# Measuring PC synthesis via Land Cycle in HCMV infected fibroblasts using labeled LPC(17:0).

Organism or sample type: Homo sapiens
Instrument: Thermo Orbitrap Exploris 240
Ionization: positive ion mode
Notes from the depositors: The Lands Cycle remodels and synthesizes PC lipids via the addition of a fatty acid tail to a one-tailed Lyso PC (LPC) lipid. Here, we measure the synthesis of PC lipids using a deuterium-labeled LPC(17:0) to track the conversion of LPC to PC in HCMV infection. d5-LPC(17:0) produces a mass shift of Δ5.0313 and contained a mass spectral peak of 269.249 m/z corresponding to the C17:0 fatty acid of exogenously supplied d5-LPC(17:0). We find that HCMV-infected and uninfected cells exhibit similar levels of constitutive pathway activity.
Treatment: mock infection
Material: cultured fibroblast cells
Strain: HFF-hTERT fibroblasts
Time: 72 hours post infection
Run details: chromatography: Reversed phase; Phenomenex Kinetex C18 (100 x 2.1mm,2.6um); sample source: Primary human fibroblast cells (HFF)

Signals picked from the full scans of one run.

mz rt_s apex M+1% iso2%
1244.784 373 2.5e5 61 34
381.167 373 1.9e5 - -
552.499 373 1.4e5 - -
1293.746 373 8.4e4 - -
1011.665 373 6.7e4 - -
944.595 373 6.6e4 - -
326.342 373 6.3e4 - -
1275.737 373 5.8e4 - -
672.633 373 5.4e4 - -
592.491 374 1.3e5 49 -
679.598 374 1.2e5 48 -
570.509 374 5.9e4 - -
664.491 375 6.1e5 34 9
660.460 375 4.1e5 40 -
506.420 375 2.5e5 42 -
705.516 375 2.0e5 - -
573.489 375 1.6e5 - -
682.442 375 1.6e5 41 -
850.544 375 1.6e5 - -
855.499 375 1.2e5 48 -
850.251 375 1.1e5 75 58
445.305 375 7.4e4 - -
829.614 375 6.4e4 - -
750.506 375 5.4e4 - -
843.515 375 5.8e5 63 -
724.489 375 4.8e5 49 -
809.517 375 2.7e5 46 -
865.497 375 2.3e5 - -
531.365 375 1.0e5 - -
786.564 375 9.6e4 - -
671.630 375 9.1e4 - -
524.444 375 8.9e4 - -
509.384 375 8.6e4 - -
478.410 375 8.0e4 - -
732.481 375 7.1e4 61 -
704.424 375 6.4e4 - -
435.311 375 5.4e4 - -
831.499 376 4.6e5 45 23
800.580 376 4.2e5 48 -
721.645 376 4.0e5 56 16
